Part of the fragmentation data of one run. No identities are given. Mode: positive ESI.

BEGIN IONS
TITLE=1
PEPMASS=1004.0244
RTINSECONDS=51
84.0770 145
86.0962 83
88.1138 56
325.0555 119
337.0869 122
452.8584 116
519.1501 56
525.6029 50
546.0101 71
590.1302 53
596.9487 62
598.8225 59
637.8036 53
712.2042 83
751.8176 62
758.9086 56
773.7878 53
789.9944 77
839.2528 74
845.9886 74
901.9987 59
943.9128 125
943.9894 999
944.0772 107
944.1649 65
944.9998 139
946.0085 50
997.6290 80
END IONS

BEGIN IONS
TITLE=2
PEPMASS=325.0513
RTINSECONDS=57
125.0941 93
127.0405 74
149.0191 194
151.0231 89
199.0194 70
200.9539 85
200.9794 124
201.9851 77
202.0318 74
205.9907 116
207.0013 54
213.9994 101
221.9851 85
224.0065 70
225.0192 89
235.8638 74
235.9832 85
243.0419 101
255.9957 81
325.0533 999
END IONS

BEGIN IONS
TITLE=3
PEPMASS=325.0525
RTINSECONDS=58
99.0687 38
124.0418 48
130.0895 57
141.0189 79
149.0222 347
175.9964 38
181.9705 41
185.0254 48
194.0648 67
195.1137 65
195.9650 50
200.9751 55
201.0064 50
208.0658 62
230.9979 50
243.9704 48
261.0023 46
262.9860 62
285.9940 62
286.0614 43
290.0793 48
301.9882 38
310.1352 43
325.0520 999
END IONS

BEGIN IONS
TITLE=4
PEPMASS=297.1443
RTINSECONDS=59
110.0941 155
117.0666 110
127.0412 78
128.0616 110
130.0633 96
135.0078 78
152.0574 611
162.0509 137
166.0682 237
178.0935 105
180.0984 128
194.1145 119
199.0154 114
209.0284 128
211.1078 55
211.1537 123
216.9809 68
219.0918 64
226.9527 78
232.0749 87
235.1434 96
239.1305 128
249.0535 110
254.8730 155
278.0609 82
291.0099 73
297.1440 999
END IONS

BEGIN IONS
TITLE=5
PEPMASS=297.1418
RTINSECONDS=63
105.0920 141
130.0890 86
133.9547 82
138.0918 90
142.0675 78
149.0475 98
151.0025 94
154.0863 82
166.0771 176
192.0989 204
222.1602 51
253.1359 63
254.1544 74
267.9899 98
279.1384 74
281.1272 102
290.9847 67
297.1444 999
END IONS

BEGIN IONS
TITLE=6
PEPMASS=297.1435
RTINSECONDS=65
121.0257 94
126.0538 81
137.0942 104
141.1280 81
153.9528 64
166.0755 87
175.0339 114
185.9904 94
187.0753 77
190.9603 108
193.0214 84
194.1134 67
232.9527 101
234.1153 104
239.1611 67
239.2354 77
240.9194 101
246.9121 50
254.8668 64
266.1055 71
278.0806 118
285.8844 67
290.9466 98
291.0130 94
292.9531 111
295.1307 77
295.2485 54
297.1447 999
END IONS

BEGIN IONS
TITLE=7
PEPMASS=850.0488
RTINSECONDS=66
176.0901 57
227.1114 69
246.8902 52
276.9725 48
309.9685 50
319.9392 46
340.9471 52
453.9630 52
475.9536 44
492.0107 54
553.9918 48
554.8291 48
563.9670 103
583.9728 73
635.9201 48
655.9758 121
675.0156 46
675.9980 140
693.9679 80
724.7673 52
725.4003 48
772.8685 54
807.8609 57
807.9991 999
808.9212 59
809.0026 360
818.9022 48
850.0428 576
END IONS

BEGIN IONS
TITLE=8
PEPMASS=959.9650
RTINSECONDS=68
132.0631 85
247.9364 75
259.9330 88
271.0231 114
449.9131 75
453.9737 72
454.9307 104
528.9014 81
538.7897 72
549.8588 101
567.0370 104
571.8652 104
593.0068 72
713.9814 75
775.1875 85
787.9824 75
789.9756 72
805.4515 85
842.9160 91
848.0150 78
866.3047 91
877.8372 75
917.8135 72
921.9893 104
922.0311 124
957.7983 143
957.9731 257
959.9669 999
END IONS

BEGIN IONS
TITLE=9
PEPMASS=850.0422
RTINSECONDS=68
143.0532 40
185.9476 45
245.9377 77
246.9362 49
248.8888 27
281.1232 27
319.9351 44
339.0880 27
359.9493 39
362.8553 33
411.9661 27
413.2647 26
523.9417 43
543.9555 51
563.9600 31
582.0120 28
590.8472 33
599.0077 26
675.9780 72
695.9919 63
710.0269 37
726.8344 65
747.8882 30
807.7955 37
807.8702 41
807.9999 999
809.0015 199
850.0496 277
END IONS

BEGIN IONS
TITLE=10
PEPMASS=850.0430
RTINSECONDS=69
165.9436 39
167.9413 60
176.9813 53
232.9203 38
236.9683 38
247.9290 62
263.9463 39
290.0622 39
319.9253 67
451.8846 38
451.9570 98
460.8597 38
491.0189 43
523.9869 74
524.8668 55
543.9104 38
543.9557 69
562.7899 55
563.9620 88
655.9637 57
655.9852 70
675.9796 163
678.8321 39
695.0114 46
706.7220 45
807.9930 999
808.9976 199
850.0488 249
END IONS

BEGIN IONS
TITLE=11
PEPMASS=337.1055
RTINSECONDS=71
155.1462 83
162.0517 152
186.9261 103
212.9867 103
228.9923 162
236.9433 113
243.9686 78
248.9693 54
259.2166 162
266.9820 122
284.9922 93
294.9142 113
295.9922 83
310.2284 122
319.2375 176
322.0386 98
326.8940 73
335.2104 59
337.1079 999
END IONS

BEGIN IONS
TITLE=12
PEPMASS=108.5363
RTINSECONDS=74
87.0043 76
88.5094 37
96.0102 192
97.5148 76
98.5125 999
99.0144 58
END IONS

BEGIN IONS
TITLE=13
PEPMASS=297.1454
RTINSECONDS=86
84.0824 102
126.0550 444
126.0943 90
127.0513 110
136.0913 130
158.9662 106
164.1046 69
171.9956 102
176.0355 94
182.0805 86
192.0961 236
193.0860 122
208.0659 73
210.1090 73
232.9870 130
237.0370 118
244.2049 86
257.9757 53
279.1327 139
297.1444 999
END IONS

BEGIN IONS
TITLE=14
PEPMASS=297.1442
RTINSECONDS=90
84.0823 85
129.0497 36
130.0867 164
139.1138 46
149.0950 36
173.9915 26
181.9711 62
183.0634 64
192.1000 126
200.0624 44
200.0978 51
202.8721 33
214.9446 29
228.9706 26
251.0045 33
253.1668 79
254.0192 44
255.1334 29
258.0252 44
272.9562 39
275.0392 39
276.9323 26
279.0916 31
280.0369 47
281.2383 29
294.0023 34
295.1191 36
297.1432 999
END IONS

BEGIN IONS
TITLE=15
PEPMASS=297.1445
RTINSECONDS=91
114.0872 51
118.0672 67
126.0538 48
126.9610 70
130.0865 43
130.9897 70
165.0489 75
183.0666 38
184.0663 72
188.9667 51
192.0997 89
193.1085 94
194.1228 43
209.1231 56
210.1097 89
211.1148 46
213.0061 67
230.0054 38
247.0760 94
249.0621 56
253.1528 115
256.1366 54
258.0208 54
274.0500 59
282.0067 78
293.0495 62
295.2613 46
297.1451 999
END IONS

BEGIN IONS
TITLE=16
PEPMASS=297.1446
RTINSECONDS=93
121.1042 56
122.9567 46
126.0604 40
128.1066 22
154.0820 33
164.0675 22
169.0150 37
171.1032 38
176.0759 32
181.1102 40
192.1010 140
211.1158 32
211.1393 56
228.9990 35
239.0830 37
243.1815 25
251.1431 37
252.1340 37
254.0078 48
270.8305 32
273.0506 38
274.9139 27
278.1560 38
279.1465 29
280.0467 37
281.2501 35
283.2659 27
297.1463 999
END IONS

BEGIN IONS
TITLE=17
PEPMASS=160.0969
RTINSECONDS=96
76.0390 717
85.0664 252
98.9720 65
99.0099 80
113.9619 50
115.9795 88
120.0097 153
131.9754 88
136.9522 88
141.9655 118
142.0826 61
142.9575 80
149.0413 130
150.9708 76
160.0953 999
END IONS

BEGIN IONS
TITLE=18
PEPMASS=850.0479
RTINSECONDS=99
175.0284 38
185.9443 32
248.9114 39
254.9742 61
256.9637 60
279.0751 38
285.0294 44
293.9205 36
339.1006 35
390.0760 36
431.9472 100
449.9666 51
563.9810 55
564.0619 36
592.9231 57
654.9486 45
657.7778 52
659.8101 36
675.9839 100
730.8571 44
733.9832 36
757.9695 34
781.9701 34
807.8616 87
807.9979 999
809.0083 252
809.9989 45
850.0421 300
END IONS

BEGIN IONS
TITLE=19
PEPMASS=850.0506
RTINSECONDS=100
192.9803 44
245.9358 54
257.9791 67
265.0914 41
267.9917 39
329.9764 37
348.9700 37
353.0857 49
379.9325 37
451.9492 39
468.9793 44
471.9686 58
477.8564 42
493.9716 37
534.9368 37
539.0683 37
543.9519 42
563.9788 70
675.9800 80
693.9838 45
695.9857 55
752.7961 44
782.7973 49
807.7757 50
808.0004 999
809.0056 146
810.0270 39
850.0593 265
END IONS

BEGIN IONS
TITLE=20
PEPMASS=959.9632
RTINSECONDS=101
247.9331 77
321.9157 86
325.1068 94
325.9781 129
339.9414 90
341.0094 81
353.0858 133
440.7621 103
468.9485 77
509.9153 146
525.9487 99
548.5616 154
627.9354 116
691.7330 77
718.0518 90
757.9490 77
785.3639 86
796.8780 77
796.9565 77
798.9020 107
801.9345 77
825.9727 81
839.3596 94
842.3127 120
916.0256 90
922.0049 111
957.9759 360
959.9666 999
END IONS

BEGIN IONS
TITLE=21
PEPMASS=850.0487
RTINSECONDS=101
209.0207 35
212.9080 24
245.9405 26
246.9407 36
250.9145 25
257.9770 26
258.0879 41
284.8012 37
299.9124 24
316.9591 24
319.9176 34
335.0647 38
350.0115 24
431.9582 39
464.2003 26
535.8100 27
583.9883 32
635.9830 29
675.9757 132
683.8828 25
694.0176 34
807.8965 39
808.0004 999
808.2771 26
808.9133 38
809.0154 149
810.0324 33
821.8979 29
END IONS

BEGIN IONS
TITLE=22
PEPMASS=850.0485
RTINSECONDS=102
182.0707 50
205.9792 50
225.9296 41
246.9128 37
254.9432 39
266.0311 51
299.9230 41
378.9203 37
427.8830 59
438.9578 60
474.0082 43
482.1434 53
564.0059 46
574.0281 43
584.9595 57
655.9807 80
670.0123 48
675.9860 185
677.2082 43
693.9799 43
695.9438 50
735.9518 59
740.9102 46
807.7452 44
807.9994 999
809.0060 270
809.9799 59
850.0446 264
END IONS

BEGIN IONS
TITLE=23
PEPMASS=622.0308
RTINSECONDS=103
122.1641 80
166.9736 57
190.9691 93
194.0161 54
244.9274 80
245.9359 75
246.9264 108
248.9253 62
262.8946 67
264.9348 85
288.9314 57
289.9412 57
307.9713 65
311.9543 62
318.1475 80
329.9599 147
331.9446 65
378.9969 77
393.9699 77
400.0391 67
435.9823 67
457.9865 57
468.0606 59
498.9459 98
512.8698 65
540.0064 201
558.0336 83
622.0294 999
END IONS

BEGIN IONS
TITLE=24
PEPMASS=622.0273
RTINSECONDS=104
209.0146 56
218.0605 54
245.9330 51
247.9322 126
256.0512 91
267.9306 61
270.0016 44
270.9221 49
297.2487 54
307.1291 65
311.9394 75
331.9612 116
337.0975 51
351.9584 56
372.9503 82
407.0664 70
413.9782 109
432.1237 56
455.9795 47
476.0005 88
477.9965 56
487.9034 82
494.8259 72
520.9094 54
539.9779 42
558.0222 102
579.9194 54
622.0286 999
END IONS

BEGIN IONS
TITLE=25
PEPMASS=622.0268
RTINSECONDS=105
187.9386 50
207.9793 39
241.9337 56
243.9393 41
247.0643 47
263.9585 45
270.9791 50
271.0606 60
282.8466 47
286.9532 54
289.9420 74
309.9551 43
311.0051 45
311.9836 41
312.9872 43
327.0624 66
329.9723 54
330.1083 47
373.9507 54
378.0381 56
393.9618 93
426.0151 47
432.2101 54
455.9866 72
472.1593 50
539.9601 52
540.0065 159
622.0273 999
END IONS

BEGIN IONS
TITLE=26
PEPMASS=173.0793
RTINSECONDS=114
84.9523 87
85.0610 116
109.0584 100
111.0464 83
115.0021 120
120.9826 83
122.0151 83
131.9291 95
131.9993 158
150.0149 70
155.0813 87
156.1007 95
157.0891 112
163.0059 83
168.0206 70
173.0770 999
END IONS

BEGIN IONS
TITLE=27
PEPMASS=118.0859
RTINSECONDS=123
118.0874 999
118.1246 167
END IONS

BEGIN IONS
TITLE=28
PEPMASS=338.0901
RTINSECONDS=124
83.0498 57
120.0854 46
130.0724 44
162.0561 999
163.0546 170
164.0431 57
166.0841 40
173.1377 57
182.9904 48
186.9360 73
199.0039 69
229.1062 57
236.0279 73
242.0366 34
243.0316 59
251.9245 44
253.0585 55
254.0341 63
258.0149 59
279.8554 42
291.0799 38
295.0402 48
298.9751 46
309.9850 50
310.8945 46
312.9877 38
319.2852 57
335.0110 50
END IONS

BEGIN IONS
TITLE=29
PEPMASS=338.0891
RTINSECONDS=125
125.0980 116
135.1194 99
138.0618 83
144.0433 116
158.9271 83
162.0543 999
163.0222 83
163.0607 162
166.0875 60
188.8563 73
189.0761 132
201.0918 63
220.8851 119
224.9832 69
239.0195 79
241.9559 69
253.0097 53
257.0330 89
259.8878 40
263.1020 89
282.0101 112
284.0268 73
290.0447 76
309.0032 99
321.1819 53
336.1675 73
336.2248 60
338.0896 63
END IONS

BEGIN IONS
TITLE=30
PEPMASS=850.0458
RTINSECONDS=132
155.0018 44
166.0276 47
185.9563 46
194.9888 38
210.9243 46
238.9544 44
258.9713 44
280.8764 43
282.8879 43
299.9284 64
336.3438 46
411.9423 61
471.9730 62
533.9503 44
543.9351 41
563.9552 38
583.9413 87
583.9938 61
630.3846 77
675.9753 84
677.9288 82
693.9530 38
695.9884 88
705.9520 44
727.3767 38
808.0002 999
809.0081 290
850.0355 544
END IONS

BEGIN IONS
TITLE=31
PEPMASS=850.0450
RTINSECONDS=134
167.0298 33
183.9514 35
243.9389 44
245.9374 59
254.9692 37
257.9645 29
283.9090 32
314.9975 31
334.0327 41
341.1617 31
368.9690 35
400.8347 48
480.0188 32
499.4669 32
500.4918 33
503.9486 64
543.9517 49
554.8249 29
655.9827 39
662.7280 37
675.9724 72
705.7988 33
729.5871 39
797.9814 35
807.8893 43
808.0020 999
809.0031 172
850.0381 179
END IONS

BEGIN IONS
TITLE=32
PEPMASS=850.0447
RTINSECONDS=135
185.9484 38
221.9511 33
228.9007 45
257.9893 50
265.0160 36
314.2526 32
321.0625 35
405.1001 32
431.9515 33
432.8918 35
439.9942 32
451.9576 45
464.0602 46
543.9744 61
551.8281 36
563.9739 57
580.0616 50
667.1259 33
675.9877 105
690.7919 32
716.6625 33
726.9718 33
738.0046 36
807.8875 43
808.0007 999
808.8987 45
809.0137 215
809.1659 33
END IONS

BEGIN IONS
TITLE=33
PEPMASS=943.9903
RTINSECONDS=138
224.0315 127
225.0308 60
240.0120 81
254.0262 81
277.0154 74
478.9933 67
494.0526 120
522.0327 63
538.9712 74
553.9097 81
573.8725 67
575.0114 84
606.0007 102
628.9453 81
657.9576 88
677.8895 95
704.9747 70
732.5271 88
745.5821 70
762.0506 130
765.9058 74
772.1576 77
774.7750 70
784.8652 91
844.0964 95
853.4603 77
883.0228 91
943.9892 999
END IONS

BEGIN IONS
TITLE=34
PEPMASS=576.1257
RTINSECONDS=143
105.0333 96
180.0345 156
180.0675 117
192.0370 252
193.0378 69
194.0195 84
210.0422 486
218.0055 72
228.0555 327
229.0575 111
233.0702 66
236.0237 159
253.0230 93
253.9829 66
254.0329 426
257.0300 75
259.0429 87
272.0451 126
280.9159 84
327.1044 90
345.1117 81
391.8578 69
397.0710 255
415.0845 999
416.0847 174
471.0095 72
551.8947 75
558.0139 147
END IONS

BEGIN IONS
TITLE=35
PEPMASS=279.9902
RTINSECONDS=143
105.0348 999
120.0785 121
134.0617 101
149.0270 125
158.9633 117
164.0759 73
177.9981 93
196.9505 81
205.0175 113
208.1774 57
210.0258 255
228.0565 44
235.9920 93
247.0869 85
252.0033 65
254.0317 505
255.0387 61
257.0295 89
279.9901 174
END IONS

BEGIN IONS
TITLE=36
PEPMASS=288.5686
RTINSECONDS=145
105.0336 999
106.0380 291
127.0414 351
128.0328 151
130.1017 100
142.9978 90
173.0901 120
180.0677 788
183.0345 120
184.0074 130
202.0504 141
204.9826 156
210.0414 151
214.0364 85
224.0318 100
226.1158 141
228.0549 452
230.0573 100
233.0661 105
236.0291 75
253.0222 125
254.0359 819
255.0370 125
259.0253 105
260.0561 100
268.0343 90
269.9783 130
285.0377 206
END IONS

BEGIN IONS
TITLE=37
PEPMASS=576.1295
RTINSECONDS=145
174.0233 172
192.0337 268
202.0296 81
210.0448 167
211.0440 96
224.0303 115
228.0537 206
236.0227 137
244.7371 64
253.9635 76
254.0342 425
276.0107 64
286.0203 83
325.0630 133
327.0910 184
345.1111 83
362.9637 59
394.1278 118
397.0749 380
398.0124 66
398.4060 86
415.0806 999
416.0918 110
417.0875 83
417.9990 64
425.0668 96
443.9759 64
452.5253 88
END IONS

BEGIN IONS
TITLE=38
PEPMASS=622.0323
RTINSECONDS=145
208.9316 44
209.9127 45
224.0308 113
229.9943 36
234.9104 37
235.0060 40
246.9189 39
276.0146 68
277.9731 42
290.9285 45
331.9454 39
349.9703 44
354.0588 40
373.9510 47
393.9690 58
411.9675 55
413.9782 40
415.0934 36
416.0906 39
419.0520 50
438.0416 40
439.9988 36
455.9925 50
458.9007 42
478.9800 44
489.0481 55
575.4626 60
622.0283 999
END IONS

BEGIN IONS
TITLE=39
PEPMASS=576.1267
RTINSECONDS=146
97.0666 43
134.0567 60
180.0654 44
202.0280 58
210.0500 176
211.0479 51
218.0139 72
228.0544 104
236.0234 213
237.0011 43
254.0341 191
272.0433 102
275.7301 43
278.0327 70
282.0106 67
327.1027 96
328.1024 85
345.1119 94
348.0312 48
397.0740 347
404.8777 44
415.0801 999
416.0877 181
447.0614 44
449.0376 60
454.0210 50
455.9949 70
487.1099 44
END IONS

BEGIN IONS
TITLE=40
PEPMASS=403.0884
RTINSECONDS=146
105.0277 73
136.9717 91
180.0701 179
212.9951 117
218.0285 51
223.9464 88
223.9912 91
224.0263 999
225.0369 95
228.0249 84
259.0329 95
265.0536 124
293.0078 95
300.0805 73
301.0823 88
302.9869 62
339.9305 102
340.1025 77
356.2222 51
374.0901 106
379.9523 77
382.9805 88
383.0837 256
385.0902 62
403.0824 117
END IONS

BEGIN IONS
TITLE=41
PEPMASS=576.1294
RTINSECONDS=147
174.0223 78
180.0606 70
181.0144 44
192.0343 113
193.0357 55
202.0197 42
210.0432 200
217.0408 47
218.0166 83
228.0498 164
236.0258 177
254.0314 229
255.0389 60
272.0421 122
285.0726 44
327.1013 81
345.1136 58
371.0864 63
397.0715 391
398.0715 61
399.0803 39
406.0912 39
413.0310 66
415.0790 999
416.0844 370
418.9953 41
438.0895 61
545.0300 47
END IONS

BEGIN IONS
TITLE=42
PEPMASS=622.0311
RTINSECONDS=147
139.9928 52
158.9571 56
169.9581 61
180.9984 118
224.0321 181
241.1008 61
244.9305 66
247.9358 63
252.0416 77
263.9602 61
276.0128 70
351.9608 81
371.9669 56
404.7057 93
440.0003 66
444.0216 56
444.0974 54
455.9615 75
471.0615 56
473.9649 75
475.9599 66
503.0352 59
518.3749 52
540.0042 99
558.0037 54
560.9821 77
571.0580 56
622.0280 999
END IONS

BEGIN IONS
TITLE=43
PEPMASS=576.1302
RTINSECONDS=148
106.0411 41
174.0233 64
180.0636 39
192.0306 170
210.0457 138
213.0470 38
228.0535 98
236.0240 66
254.0338 388
255.0358 55
272.0440 49
309.9997 44
345.1127 63
358.0635 38
365.4502 39
370.9310 38
394.0689 40
397.0700 532
397.2336 49
405.1674 41
415.0846 999
416.0891 208
417.0942 41
419.0875 44
433.0814 70
528.0701 65
535.9904 45
576.1285 50
END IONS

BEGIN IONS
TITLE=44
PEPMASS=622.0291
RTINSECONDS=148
202.0476 85
202.9789 52
224.0281 102
259.9761 52
265.9508 48
286.1398 52
316.9466 55
331.9453 70
393.9631 68
405.0803 48
408.0341 63
411.9995 50
414.9668 65
419.0555 83
421.9087 50
425.0699 42
441.1057 46
456.0675 61
477.9937 54
489.0190 78
516.6815 50
526.9910 57
539.9861 54
545.8118 68
550.9849 74
558.0188 44
620.1013 78
622.0283 999
END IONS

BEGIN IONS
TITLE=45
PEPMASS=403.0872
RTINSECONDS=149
105.0308 145
134.0689 84
135.0620 67
147.0451 109
162.0476 71
174.0222 74
174.0768 61
176.0222 77
177.0574 77
198.0525 67
203.0303 77
217.0408 74
224.0306 999
225.0353 238
274.0465 42
276.0393 42
277.0129 71
307.9906 45
338.9919 74
339.0995 61
346.0705 74
357.0807 55
383.0563 116
383.0872 193
401.0981 93
END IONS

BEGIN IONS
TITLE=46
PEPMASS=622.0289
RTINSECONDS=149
159.0887 42
168.0004 55
180.0685 71
202.0453 38
224.0297 132
271.0157 49
315.9927 39
329.9631 38
331.9580 59
351.9565 99
373.9644 41
375.0465 36
381.0917 44
386.0302 41
413.9727 52
415.0857 77
415.9703 61
419.0555 42
428.0424 51
431.9154 39
436.0225 38
441.0015 41
462.0364 49
477.9933 74
540.0127 86
540.9865 42
620.0852 75
622.0265 999
END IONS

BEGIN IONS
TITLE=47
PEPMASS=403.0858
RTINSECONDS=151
105.0329 181
127.0412 72
134.0555 57
163.1100 57
223.9834 118
224.0289 999
224.0927 57
225.0324 75
225.0939 94
226.1456 78
228.0497 66
237.1583 75
242.0468 97
247.8303 72
251.9297 81
252.9717 57
253.0092 100
258.0259 81
296.1050 69
325.2156 51
346.0654 57
354.9867 63
356.2063 63
377.9434 51
383.0791 60
384.0954 136
401.0657 97
403.0811 148
END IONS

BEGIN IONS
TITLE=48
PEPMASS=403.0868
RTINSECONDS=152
105.0318 61
130.0182 66
134.0542 76
162.0535 93
167.0742 49
174.9039 49
202.0399 61
223.1062 73
224.0289 999
225.0267 217
225.1055 51
226.1207 56
230.9468 46
231.0571 54
241.0469 51
279.9509 39
282.0070 58
295.0995 44
295.8755 56
300.0767 49
307.9627 76
361.3141 73
380.9947 29
383.0751 319
386.0832 39
393.8048 66
401.2301 58
403.0889 68
END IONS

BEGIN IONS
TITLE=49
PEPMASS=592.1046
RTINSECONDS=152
105.0327 77
130.0639 79
157.1191 108
202.0476 182
208.0055 114
224.0290 224
239.9993 102
251.9860 79
263.9943 85
268.0474 173
282.0472 94
286.0504 156
324.9991 114
325.0647 741
326.0690 131
335.0301 97
341.0641 105
343.0753 301
350.9681 85
369.0422 125
411.0461 128
412.0423 224
413.0425 999
414.0456 298
414.2557 79
423.0274 94
426.4844 79
543.0549 91
END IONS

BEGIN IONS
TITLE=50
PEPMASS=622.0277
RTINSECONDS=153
134.0618 60
202.0486 43
224.0288 58
227.9854 43
243.9359 41
245.9289 41
254.0387 49
254.9073 50
260.9811 50
267.9421 41
271.9294 41
280.0434 58
288.9923 43
289.9517 45
297.9965 68
419.0644 43
420.9749 58
425.0750 76
440.0833 49
475.9973 72
477.0495 54
477.9855 89
488.8960 56
489.5713 52
522.0646 56
540.0150 111
620.1027 128
622.0338 999
END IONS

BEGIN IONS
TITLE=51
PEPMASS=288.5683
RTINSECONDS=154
89.0492 127
105.0338 999
106.0352 160
107.0715 119
127.0372 279
152.0756 123
164.0337 119
174.0283 131
180.0400 119
180.0687 299
192.0022 115
192.0374 201
193.0251 111
210.0432 397
219.0128 135
224.0543 111
225.0322 98
227.1996 82
228.0555 639
229.0590 127
230.8498 143
236.0269 147
237.0251 102
248.0455 86
254.0382 295
255.0419 115
268.0536 111
272.0391 102
END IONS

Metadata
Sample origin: Mus musculus
Acquired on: Bruker impact HD (Q-TOF)
Preparation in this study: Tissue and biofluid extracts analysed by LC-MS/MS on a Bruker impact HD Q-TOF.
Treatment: poly(I:C) (maternal immune stimulation)
Material: urine
Time: embryonic day 17.5
Project: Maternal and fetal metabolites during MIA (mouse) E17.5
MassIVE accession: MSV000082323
